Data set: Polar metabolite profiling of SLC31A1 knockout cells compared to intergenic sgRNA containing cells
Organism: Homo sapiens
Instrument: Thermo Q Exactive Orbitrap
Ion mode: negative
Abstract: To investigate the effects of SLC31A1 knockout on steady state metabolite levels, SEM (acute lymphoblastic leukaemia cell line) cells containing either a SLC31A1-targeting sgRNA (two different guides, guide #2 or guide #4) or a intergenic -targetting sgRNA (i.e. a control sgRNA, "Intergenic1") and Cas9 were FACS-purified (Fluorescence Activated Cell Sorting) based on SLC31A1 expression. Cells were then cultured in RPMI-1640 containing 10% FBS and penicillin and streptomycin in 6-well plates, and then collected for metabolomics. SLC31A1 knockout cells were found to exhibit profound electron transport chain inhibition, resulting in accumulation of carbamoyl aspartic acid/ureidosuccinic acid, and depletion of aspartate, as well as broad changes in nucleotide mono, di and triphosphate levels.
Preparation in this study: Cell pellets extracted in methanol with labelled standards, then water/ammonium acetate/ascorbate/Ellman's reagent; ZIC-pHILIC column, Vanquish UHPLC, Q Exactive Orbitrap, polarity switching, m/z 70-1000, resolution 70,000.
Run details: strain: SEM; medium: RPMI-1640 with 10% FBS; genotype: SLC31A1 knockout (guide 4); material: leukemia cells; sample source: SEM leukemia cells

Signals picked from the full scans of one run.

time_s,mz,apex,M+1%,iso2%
698,218.960,2.4e5,-,-
699,118.995,1.4e6,-,-
699,277.001,1.2e6,-,-
699,144.995,5.0e5,-,-
699,119.006,3.7e5,-,-
699,339.057,2.9e5,-,-
699,436.915,2.8e5,-,-
699,264.025,2.7e5,-,-
699,74.001,2.0e5,-,-
699,193.980,1.7e5,-,-
700,360.934,6.0e5,-,-
700,118.962,4.8e5,-,-
700,282.957,2.8e5,-,-
700,76.012,2.2e5,-,-
700,119.008,2.1e5,-,-
701,335.072,1.5e6,11,7
701,116.983,4.5e5,-,-
701,119.034,3.8e5,-,-
701,164.056,3.0e5,-,-
703,236.041,2.4e5,-,-
703,198.059,2.2e5,-,-
703,391.032,2.1e5,-,-
703,291.083,1.9e5,-,-
704,201.004,1.2e6,-,-
704,365.017,6.6e5,19,-
704,291.053,4.2e5,-,-
704,293.032,3.2e5,-,-
704,359.073,1.9e5,-,-
705,197.996,4.3e5,-,-
705,197.979,4.2e5,-,-
705,348.057,3.2e5,-,-
705,154.003,2.2e5,-,-
705,407.027,1.9e5,-,-
706,300.036,6.8e5,-,-
706,343.031,6.0e5,-,-
706,212.020,5.4e5,-,-
706,134.047,3.3e5,-,-
706,278.052,3.3e5,-,-
706,153.990,2.5e5,-,-
706,228.051,1.9e5,-,-
